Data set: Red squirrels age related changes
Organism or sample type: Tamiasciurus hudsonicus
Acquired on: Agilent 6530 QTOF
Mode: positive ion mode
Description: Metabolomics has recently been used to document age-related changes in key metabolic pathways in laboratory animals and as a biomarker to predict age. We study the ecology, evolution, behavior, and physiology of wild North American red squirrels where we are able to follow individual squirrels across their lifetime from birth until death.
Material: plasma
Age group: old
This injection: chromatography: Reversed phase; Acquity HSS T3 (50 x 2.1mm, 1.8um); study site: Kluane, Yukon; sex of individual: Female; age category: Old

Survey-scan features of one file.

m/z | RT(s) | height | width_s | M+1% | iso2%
884.505 | 1456 | 4.0e3 | 6 | 57 | -
862.506 | 1456 | 3.9e3 | 5 | 57 | -
138.972 | 1456 | 3.5e3 | 10 | - | -
872.542 | 1456 | 4.1e3 | 5 | - | -
155.003 | 1456 | 3.0e3 | 10 | - | -
185.988 | 1456 | 3.0e3 | 9 | - | -
794.566 | 1457 | 1.6e4 | 8 | 54 | -
877.725 | 1457 | 9.1e3 | 6 | 65 | -
127.957 | 1457 | 8.8e3 | 10 | - | -
901.725 | 1457 | 8.4e3 | 5 | 70 | 35
879.737 | 1457 | 6.5e3 | 8 | 59 | 24
174.958 | 1457 | 5.0e3 | 9 | - | -
671.575 | 1457 | 4.4e3 | 8 | 52 | -
816.551 | 1457 | 9.7e3 | 9 | 59 | -
386.255 | 1457 | 7.7e3 | 5 | 37 | -
169.984 | 1457 | 6.3e3 | 9 | - | -
116.986 | 1457 | 5.3e3 | 10 | - | -
780.038 | 1457 | 5.0e3 | 5 | - | -
776.539 | 1457 | 4.7e3 | 4 | 72 | -
167.010 | 1457 | 4.6e3 | 10 | - | -
385.754 | 1458 | 2.0e4 | 5 | 43 | -
101.965 | 1458 | 6.4e3 | 9 | - | -
798.546 | 1458 | 4.1e3 | 7 | - | -
126.986 | 1458 | 3.5e3 | 10 | - | -
800.548 | 1458 | 3.3e3 | 5 | - | -
818.564 | 1458 | 3.2e3 | 11 | - | -
404.763 | 1459 | 7.3e3 | 6 | 48 | -
372.273 | 1459 | 1.1e4 | 4 | 48 | -
827.596 | 1460 | 6.4e3 | 4 | - | -
825.546 | 1461 | 6.0e3 | 4 | 85 | -
890.525 | 1461 | 3.8e3 | 5 | 60 | 26
432.759 | 1461 | 3.5e3 | 5 | - | -
896.537 | 1461 | 3.1e3 | 5 | 60 | -
431.748 | 1461 | 4.7e3 | 4 | - | -
773.578 | 1461 | 3.6e3 | 4 | - | -
886.506 | 1461 | 3.3e3 | 11 | 68 | -
739.574 | 1462 | 2.1e4 | 3 | 47 | 15
378.272 | 1462 | 8.1e3 | 4 | 44 | -
854.569 | 1462 | 7.9e3 | 5 | 58 | 55
764.529 | 1462 | 5.6e3 | 4 | 63 | -
726.546 | 1462 | 4.2e3 | 3 | - | -
832.584 | 1462 | 1.7e4 | 4 | 50 | -
813.542 | 1462 | 7.7e3 | 5 | 69 | -
817.045 | 1462 | 4.9e3 | 6 | 49 | -
591.263 | 1463 | 8.4e3 | 8 | 39 | 15
432.260 | 1463 | 4.2e3 | 4 | 41 | -
823.538 | 1463 | 4.2e3 | 15 | 69 | -
812.543 | 1463 | 3.7e3 | 6 | - | -
478.330 | 1463 | 1.6e4 | 6 | 29 | 7
361.168 | 1463 | 9.4e3 | 3 | 22 | 37
418.748 | 1463 | 4.3e3 | 3 | - | -
884.498 | 1463 | 3.1e3 | 8 | - | -
811.029 | 1464 | 9.7e3 | 3 | 85 | -
810.028 | 1464 | 3.3e3 | 3 | - | -
786.574 | 1464 | 6.5e3 | 3 | - | -
720.555 | 1465 | 5.9e3 | 3 | 45 | 18
789.544 | 1465 | 5.2e3 | 4 | 108 | -
798.532 | 1465 | 3.3e3 | 4 | 94 | -
786.530 | 1470 | 1.0e4 | 4 | 75 | -
716.522 | 1470 | 4.2e3 | 4 | 51 | -
381.353 | 1470 | 3.7e3 | 3 | 31 | -
478.329 | 1471 | 1.4e4 | 4 | 28 | 6
770.569 | 1471 | 8.6e3 | 4 | 49 | -
407.748 | 1471 | 6.4e3 | 4 | 44 | -
420.259 | 1471 | 3.8e3 | 4 | - | -
339.165 | 1471 | 3.8e3 | 4 | - | -
789.537 | 1471 | 3.7e3 | 4 | 86 | -
804.551 | 1471 | 1.7e4 | 4 | 67 | -
792.581 | 1471 | 7.5e3 | 4 | 50 | -
591.261 | 1471 | 6.2e3 | 4 | 39 | 13
796.577 | 1471 | 4.5e3 | 7 | - | -
141.959 | 1471 | 4.3e3 | 4 | - | -
406.748 | 1471 | 3.5e3 | 4 | 54 | -
410.761 | 1471 | 3.4e3 | 3 | 43 | -
842.526 | 1471 | 3.1e3 | 3 | 48 | -
408.746 | 1471 | 2.9e3 | 4 | 50 | -
125.986 | 1472 | 2.0e4 | 5 | 5 | -
143.959 | 1472 | 1.4e4 | 5 | - | -
184.986 | 1472 | 1.2e4 | 5 | - | -
168.982 | 1472 | 1.1e4 | 4 | - | -
84.960 | 1472 | 8.8e3 | 4 | - | -
145.954 | 1472 | 6.0e3 | 4 | - | -
812.033 | 1472 | 5.7e3 | 3 | - | -
806.052 | 1472 | 5.2e3 | 4 | - | -
186.981 | 1472 | 5.1e3 | 4 | - | -
140.995 | 1472 | 4.2e3 | 5 | - | -
127.958 | 1472 | 3.1e3 | 5 | - | -
814.564 | 1472 | 3.0e3 | 4 | - | -
802.548 | 1472 | 1.2e4 | 3 | 102 | -
99.969 | 1472 | 4.9e3 | 4 | - | -
827.555 | 1473 | 7.1e3 | 3 | 96 | -
361.166 | 1473 | 4.5e3 | 3 | 26 | 42
836.545 | 1473 | 4.3e3 | 3 | 77 | -
794.567 | 1473 | 3.0e3 | 4 | 62 | -
768.565 | 1473 | 1.3e4 | 4 | - | -
772.584 | 1473 | 6.8e3 | 5 | - | -
730.574 | 1473 | 4.7e3 | 5 | 50 | -
824.545 | 1473 | 4.0e3 | 5 | 95 | -
432.756 | 1473 | 3.3e3 | 6 | 86 | -
766.540 | 1474 | 9.2e3 | 4 | 52 | -
815.559 | 1474 | 7.9e3 | 3 | 89 | -
791.047 | 1474 | 3.5e3 | 3 | - | -
812.547 | 1477 | 1.1e4 | 6 | 76 | -
421.755 | 1477 | 3.0e3 | 7 | 54 | -
742.541 | 1478 | 1.6e4 | 4 | 50 | 16
504.345 | 1478 | 1.3e4 | 8 | 30 | 7
337.168 | 1478 | 7.9e3 | 11 | - | -
805.058 | 1478 | 4.5e3 | 8 | - | -
339.166 | 1478 | 3.8e3 | 4 | 28 | 23
764.523 | 1478 | 4.0e3 | 4 | 37 | -
868.534 | 1478 | 3.3e3 | 5 | 49 | -
143.959 | 1479 | 1.7e4 | 4 | - | -
184.985 | 1479 | 1.5e4 | 3 | 9 | 43
168.983 | 1479 | 1.2e4 | 4 | - | -
145.954 | 1479 | 7.2e3 | 3 | - | -
99.969 | 1479 | 6.1e3 | 4 | - | -
420.756 | 1479 | 6.1e3 | 6 | 50 | -
385.281 | 1479 | 5.9e3 | 7 | 50 | -
777.065 | 1479 | 5.4e3 | 5 | 114 | -
141.959 | 1479 | 5.4e3 | 4 | - | -
140.995 | 1479 | 4.9e3 | 4 | - | -
419.756 | 1479 | 4.4e3 | 5 | - | -
433.269 | 1479 | 3.7e3 | 6 | 73 | -
127.957 | 1479 | 3.4e3 | 4 | - | -
173.962 | 1479 | 2.9e3 | 4 | - | -
84.960 | 1479 | 1.2e4 | 4 | - | -
617.278 | 1479 | 6.1e3 | 12 | 42 | 18
825.554 | 1479 | 3.9e3 | 17 | - | -
423.767 | 1480 | 6.6e3 | 4 | 52 | -
821.581 | 1480 | 5.8e3 | 8 | - | -
381.351 | 1480 | 4.6e3 | 4 | 30 | -
826.550 | 1481 | 3.0e3 | 11 | - | -
816.561 | 1481 | 4.5e3 | 6 | - | -
780.077 | 1481 | 3.3e3 | 2 | 71 | -
591.264 | 1482 | 7.5e3 | 7 | 44 | 17
819.060 | 1482 | 6.7e3 | 4 | - | -
423.770 | 1482 | 5.1e3 | 5 | - | -
925.514 | 1482 | 4.1e3 | 7 | 67 | 27
780.555 | 1482 | 2.1e4 | 7 | - | -
788.569 | 1482 | 1.9e4 | 4 | - | -
718.575 | 1482 | 8.8e3 | 6 | 48 | 16
671.575 | 1482 | 5.9e3 | 4 | 51 | 29
877.723 | 1482 | 4.1e3 | 5 | 71 | -
824.555 | 1482 | 4.1e3 | 6 | - | -
879.738 | 1482 | 3.5e3 | 4 | - | -
857.586 | 1483 | 7.1e3 | 5 | 49 | 24
790.569 | 1483 | 6.7e3 | 6 | - | -
770.583 | 1483 | 3.5e3 | 6 | - | -
837.596 | 1483 | 3.1e3 | 3 | - | -
901.722 | 1483 | 2.9e3 | 5 | 63 | -
800.582 | 1483 | 3.7e3 | 5 | - | -
813.053 | 1483 | 3.4e3 | 9 | - | -
792.584 | 1484 | 1.0e4 | 4 | - | -
724.528 | 1484 | 5.0e3 | 4 | 60 | 30
814.567 | 1484 | 3.3e3 | 7 | - | -
778.557 | 1484 | 3.4e3 | 9 | 84 | -
417.770 | 1485 | 6.7e3 | 4 | 48 | -
742.571 | 1485 | 1.7e4 | 3 | 52 | -
386.761 | 1486 | 7.0e3 | 5 | 47 | -
386.764 | 1486 | 6.7e3 | 6 | 50 | -
764.556 | 1486 | 4.0e3 | 5 | 58 | -
605.279 | 1487 | 6.1e3 | 6 | 46 | 14
776.582 | 1487 | 3.4e3 | 6 | - | -
142.991 | 1487 | 3.0e3 | 8 | - | -
792.057 | 1487 | 8.5e3 | 4 | 32 | -
492.347 | 1487 | 8.3e3 | 5 | 35 | -
337.167 | 1487 | 6.7e3 | 5 | 20 | 36
406.771 | 1488 | 4.5e3 | 5 | 30 | -
413.757 | 1488 | 4.1e3 | 5 | 37 | -
427.266 | 1488 | 3.8e3 | 4 | 55 | -
159.982 | 1488 | 3.3e3 | 7 | - | -
814.059 | 1488 | 3.2e3 | 6 | - | -
800.557 | 1488 | 7.4e3 | 5 | 79 | -
414.756 | 1488 | 4.6e3 | 4 | 51 | -
145.954 | 1489 | 1.1e4 | 8 | 11 | 13
141.959 | 1489 | 7.7e3 | 8 | - | -
798.057 | 1489 | 6.6e3 | 5 | 37 | 22
813.592 | 1489 | 6.4e3 | 8 | - | -
816.569 | 1489 | 5.2e3 | 8 | 67 | -
173.961 | 1489 | 3.9e3 | 8 | - | -
101.965 | 1489 | 3.8e3 | 7 | - | -
182.972 | 1489 | 3.1e3 | 7 | - | -
168.982 | 1489 | 2.0e4 | 8 | 17 | 5
84.960 | 1489 | 1.8e4 | 8 | - | -
424.778 | 1489 | 1.0e4 | 7 | 58 | -
99.969 | 1489 | 9.2e3 | 8 | - | -
140.995 | 1489 | 8.2e3 | 7 | - | -
420.756 | 1489 | 6.0e3 | 4 | - | -
127.957 | 1489 | 5.6e3 | 8 | - | -
116.986 | 1489 | 4.2e3 | 7 | - | -
814.577 | 1489 | 4.0e3 | 7 | - | -
173.962 | 1489 | 3.7e3 | 9 | - | -
619.294 | 1489 | 3.4e3 | 4 | 39 | -
790.571 | 1490 | 1.9e4 | 4 | - | -
856.582 | 1490 | 1.7e4 | 4 | - | -
186.981 | 1490 | 8.7e3 | 8 | - | -
412.767 | 1490 | 5.5e3 | 4 | 39 | -
403.773 | 1490 | 4.3e3 | 4 | 57 | -
421.758 | 1490 | 3.7e3 | 3 | - | -
436.779 | 1490 | 3.3e3 | 4 | 59 | -
858.583 | 1490 | 3.2e3 | 4 | - | -
506.361 | 1490 | 3.2e3 | 4 | - | -
167.011 | 1490 | 3.1e3 | 7 | - | -
504.344 | 1490 | 3.1e3 | 5 | 37 | -
791.562 | 1490 | 1.3e4 | 6 | - | -
792.578 | 1490 | 1.2e4 | 6 | 48 | -
805.066 | 1491 | 4.0e3 | 4 | - | -
844.557 | 1491 | 3.1e3 | 4 | - | -
823.601 | 1491 | 3.1e3 | 3 | - | -
788.546 | 1496 | 1.1e4 | 7 | 88 | -
771.574 | 1496 | 5.4e3 | 8 | 96 | -
478.330 | 1497 | 2.0e4 | 6 | 27 | 6
339.183 | 1497 | 9.8e3 | 9 | 19 | 47
407.756 | 1497 | 4.7e3 | 6 | 58 | -
790.555 | 1497 | 4.1e3 | 8 | 55 | -
787.555 | 1497 | 3.5e3 | 3 | - | -
591.264 | 1497 | 7.7e3 | 6 | 37 | 14
862.514 | 1497 | 3.4e3 | 4 | - | -
813.580 | 1497 | 3.0e3 | 5 | - | -
733.618 | 1498 | 8.0e3 | 5 | - | -
421.267 | 1498 | 5.8e3 | 6 | 64 | -
807.570 | 1498 | 4.2e3 | 7 | - | -
804.563 | 1498 | 3.4e3 | 7 | 67 | -
758.574 | 1498 | 1.0e4 | 7 | 49 | -
734.610 | 1498 | 3.7e3 | 4 | - | -
850.553 | 1498 | 3.6e3 | 5 | 54 | -
817.064 | 1499 | 5.8e3 | 5 | - | -
797.066 | 1499 | 4.1e3 | 5 | - | -
748.581 | 1499 | 3.8e3 | 4 | 44 | -
436.778 | 1499 | 1.3e4 | 4 | 51 | -
145.954 | 1499 | 1.1e4 | 6 | 9 | -
99.969 | 1499 | 9.7e3 | 6 | - | -
416.780 | 1499 | 8.9e3 | 4 | 58 | -
140.995 | 1499 | 8.4e3 | 6 | - | -
141.959 | 1499 | 8.4e3 | 7 | - | -
819.578 | 1499 | 6.0e3 | 5 | - | -
101.965 | 1499 | 5.0e3 | 5 | - | -
820.070 | 1499 | 4.8e3 | 4 | - | -
425.768 | 1499 | 4.6e3 | 4 | 52 | -
825.558 | 1499 | 3.6e3 | 5 | 74 | -
748.592 | 1499 | 3.1e3 | 5 | 55 | -
84.960 | 1500 | 2.0e4 | 6 | - | -
127.957 | 1500 | 6.1e3 | 7 | - | -
173.962 | 1500 | 4.5e3 | 6 | - | -
844.566 | 1500 | 4.4e3 | 3 | - | -
369.352 | 1500 | 3.9e3 | 7 | - | -
159.982 | 1500 | 3.6e3 | 6 | - | -
182.970 | 1500 | 3.6e3 | 8 | - | -
167.010 | 1500 | 3.3e3 | 5 | - | -
142.990 | 1500 | 3.3e3 | 6 | - | -
820.580 | 1501 | 9.9e3 | 6 | 59 | -
774.598 | 1501 | 6.0e3 | 4 | 51 | 26
767.599 | 1501 | 5.6e3 | 3 | - | -
732.589 | 1501 | 5.2e3 | 5 | - | -
445.367 | 1501 | 4.3e3 | 3 | 44 | -
116.986 | 1501 | 4.3e3 | 6 | - | -
796.071 | 1501 | 3.6e3 | 4 | - | -
822.596 | 1501 | 8.6e3 | 5 | 56 | 33
404.781 | 1501 | 5.8e3 | 3 | 46 | -
793.064 | 1501 | 4.8e3 | 3 | 41 | -
617.278 | 1501 | 4.7e3 | 4 | 37 | -
802.057 | 1501 | 3.0e3 | 8 | 65 | -
504.345 | 1502 | 1.1e4 | 3 | 30 | -
806.070 | 1502 | 8.0e3 | 3 | 84 | -
790.602 | 1502 | 3.4e3 | 8 | - | -
815.063 | 1502 | 3.4e3 | 3 | 101 | -
798.071 | 1502 | 3.2e3 | 3 | 52 | -
818.070 | 1502 | 8.6e3 | 4 | 72 | -
826.556 | 1502 | 4.7e3 | 7 | 84 | -
821.074 | 1502 | 3.7e3 | 4 | 157 | -
424.776 | 1503 | 1.4e4 | 4 | 52 | -
506.361 | 1503 | 5.0e3 | 9 | - | -
839.060 | 1503 | 3.1e3 | 5 | 103 | -
829.570 | 1504 | 5.7e3 | 6 | 104 | -
768.555 | 1506 | 5.6e3 | 4 | 54 | -
744.558 | 1512 | 2.0e4 | 4 | 45 | -
805.572 | 1513 | 2.0e4 | 5 | 95 | -
422.764 | 1513 | 3.3e3 | 8 | - | -
815.060 | 1513 | 8.0e3 | 6 | 84 | -
337.168 | 1513 | 7.6e3 | 11 | 23 | -
421.765 | 1513 | 6.4e3 | 9 | 51 | -
817.573 | 1513 | 5.2e3 | 4 | 102 | -
506.362 | 1514 | 1.2e4 | 8 | 31 | -
783.589 | 1514 | 4.1e3 | 7 | - | -
820.582 | 1514 | 4.0e3 | 3 | 79 | -
839.597 | 1514 | 3.1e3 | 7 | - | -
826.565 | 1514 | 2.9e3 | 5 | 113 | -
424.778 | 1514 | 5.2e3 | 10 | 54 | -
420.764 | 1514 | 3.7e3 | 8 | 57 | -
870.554 | 1514 | 3.5e3 | 12 | 60 | -
807.576 | 1514 | 3.4e3 | 19 | - | -
828.067 | 1514 | 3.1e3 | 13 | - | -
858.596 | 1515 | 1.4e4 | 5 | 55 | 24
742.571 | 1515 | 5.6e3 | 5 | 47 | -
434.275 | 1515 | 4.5e3 | 10 | 28 | 18
437.786 | 1515 | 3.5e3 | 5 | - | -
830.576 | 1515 | 3.2e3 | 19 | 97 | -
744.582 | 1515 | 1.3e4 | 5 | 45 | -
766.558 | 1516 | 4.0e3 | 2 | 52 | -
827.570 | 1516 | 3.9e3 | 13 | 78 | 52
802.584 | 1517 | 5.8e3 | 7 | 77 | -
794.589 | 1517 | 4.7e3 | 13 | 59 | -
758.598 | 1517 | 1.6e4 | 6 | 45 | -
799.579 | 1517 | 8.2e3 | 6 | 66 | -
819.079 | 1517 | 5.3e3 | 8 | 35 | -
816.078 | 1517 | 3.1e3 | 6 | 32 | -
339.176 | 1518 | 5.4e3 | 6 | 25 | 32
492.345 | 1518 | 5.1e3 | 6 | 35 | -
406.778 | 1518 | 1.5e4 | 6 | 49 | -
822.081 | 1518 | 5.5e3 | 8 | - | -
816.593 | 1518 | 3.1e3 | 6 | - | -
780.583 | 1519 | 6.2e3 | 4 | - | -
532.377 | 1519 | 3.4e3 | 7 | 37 | -
645.311 | 1519 | 3.0e3 | 6 | 49 | -
429.372 | 1519 | 4.5e3 | 6 | 31 | -
760.589 | 1520 | 1.2e4 | 11 | - | -
876.560 | 1520 | 3.0e3 | 12 | 61 | -
143.031 | 1520 | 3.1e3 | 33 | - | -
140.995 | 1521 | 1.1e4 | 29 | - | -
818.599 | 1521 | 9.0e3 | 8 | 63 | -
820.610 | 1521 | 7.8e3 | 6 | - | -
792.586 | 1521 | 6.1e3 | 5 | 54 | -
840.583 | 1521 | 4.5e3 | 14 | - | -
138.972 | 1521 | 3.9e3 | 8 | - | -
842.597 | 1521 | 3.7e3 | 4 | - | -
605.290 | 1521 | 3.1e3 | 5 | 55 | -
127.957 | 1521 | 8.7e3 | 29 | - | -
909.546 | 1521 | 6.2e3 | 7 | 65 | 29
784.583 | 1521 | 5.7e3 | 13 | - | -
771.607 | 1521 | 5.3e3 | 7 | - | -
671.574 | 1521 | 4.6e3 | 5 | 49 | 28
866.543 | 1521 | 3.9e3 | 5 | 61 | 66
176.953 | 1521 | 3.6e3 | 7 | - | -
133.930 | 1521 | 3.1e3 | 7 | - | -
772.597 | 1521 | 3.0e3 | 14 | - | -
897.691 | 1522 | 3.9e3 | 3 | 68 | 40
825.610 | 1522 | 3.4e3 | 6 | - | -
627.535 | 1522 | 4.3e3 | 12 | - | -
887.561 | 1522 | 3.1e3 | 24 | - | -
663.495 | 1522 | 2.9e3 | 4 | 52 | -
728.560 | 1523 | 4.3e3 | 5 | 57 | -
603.300 | 1523 | 3.8e3 | 4 | 56 | -
809.075 | 1523 | 3.4e3 | 5 | - | -
401.767 | 1523 | 5.1e3 | 5 | 55 | -
392.780 | 1524 | 1.1e4 | 5 | 53 | -
802.082 | 1524 | 2.9e3 | 11 | - | -
363.183 | 1525 | 5.2e3 | 10 | 19 | 39
799.083 | 1525 | 4.2e3 | 5 | - | -
808.094 | 1525 | 3.7e3 | 5 | - | -
399.296 | 1525 | 9.2e3 | 6 | 53 | -
841.075 | 1525 | 3.7e3 | 9 | 87 | -
831.586 | 1526 | 7.6e3 | 9 | 104 | -
805.098 | 1526 | 4.2e3 | 7 | 107 | -
434.772 | 1526 | 4.6e3 | 11 | - | -
796.611 | 1527 | 1.0e4 | 7 | - | -
843.587 | 1528 | 7.4e3 | 6 | 87 | -
852.573 | 1528 | 3.9e3 | 11 | 78 | -
437.785 | 1528 | 1.3e4 | 5 | 58 | -
507.365 | 1528 | 3.8e3 | 11 | 23 | -
447.282 | 1528 | 3.6e3 | 8 | 76 | -
816.591 | 1529 | 9.5e3 | 6 | 61 | -
847.094 | 1529 | 4.5e3 | 7 | - | -
753.561 | 1530 | 1.0e4 | 5 | 32 | 13
639.497 | 1530 | 1.0e4 | 5 | 46 | 12
752.560 | 1531 | 1.9e4 | 5 | 46 | 17
774.556 | 1531 | 8.3e3 | 3 | - | -
620.297 | 1531 | 4.1e3 | 16 | 37 | -
663.455 | 1532 | 1.6e4 | 5 | 51 | 16
846.596 | 1532 | 1.4e4 | 7 | 59 | -
810.085 | 1532 | 3.3e3 | 7 | - | -
736.544 | 1532 | 7.7e3 | 5 | 49 | 16
821.612 | 1532 | 4.0e3 | 8 | - | -
400.778 | 1533 | 9.8e3 | 5 | 44 | -
708.511 | 1533 | 5.3e3 | 5 | 51 | -
770.605 | 1533 | 1.8e4 | 6 | 49 | -
842.587 | 1533 | 4.2e3 | 9 | - | -
792.588 | 1534 | 8.0e3 | 7 | 64 | -
778.575 | 1534 | 4.5e3 | 6 | 58 | -
782.579 | 1535 | 5.5e3 | 10 | 57 | -
167.011 | 1535 | 5.0e3 | 27 | - | -
750.543 | 1535 | 1.1e4 | 5 | 46 | -
520.377 | 1535 | 3.2e3 | 7 | 36 | -
861.613 | 1536 | 3.6e3 | 7 | - | -
419.786 | 1536 | 1.3e4 | 6 | 54 | -
633.311 | 1536 | 5.7e3 | 5 | 40 | 19
126.986 | 1536 | 3.5e3 | 29 | - | -
862.625 | 1537 | 4.8e3 | 4 | 66 | -
828.590 | 1537 | 3.4e3 | 12 | 79 | -
174.958 | 1537 | 6.5e3 | 13 | - | -
880.561 | 1537 | 3.9e3 | 7 | - | -
99.969 | 1538 | 1.4e4 | 29 | - | -
671.575 | 1538 | 4.7e3 | 8 | 51 | -
892.554 | 1538 | 3.9e3 | 14 | 58 | 57
155.003 | 1538 | 3.6e3 | 14 | - | -
113.976 | 1538 | 3.5e3 | 28 | - | -
885.569 | 1538 | 3.4e3 | 7 | - | -
835.081 | 1538 | 3.1e3 | 5 | 66 | -
145.955 | 1538 | 1.6e4 | 29 | - | -
186.981 | 1538 | 1.4e4 | 28 | - | -
173.962 | 1538 | 6.6e3 | 29 | - | -
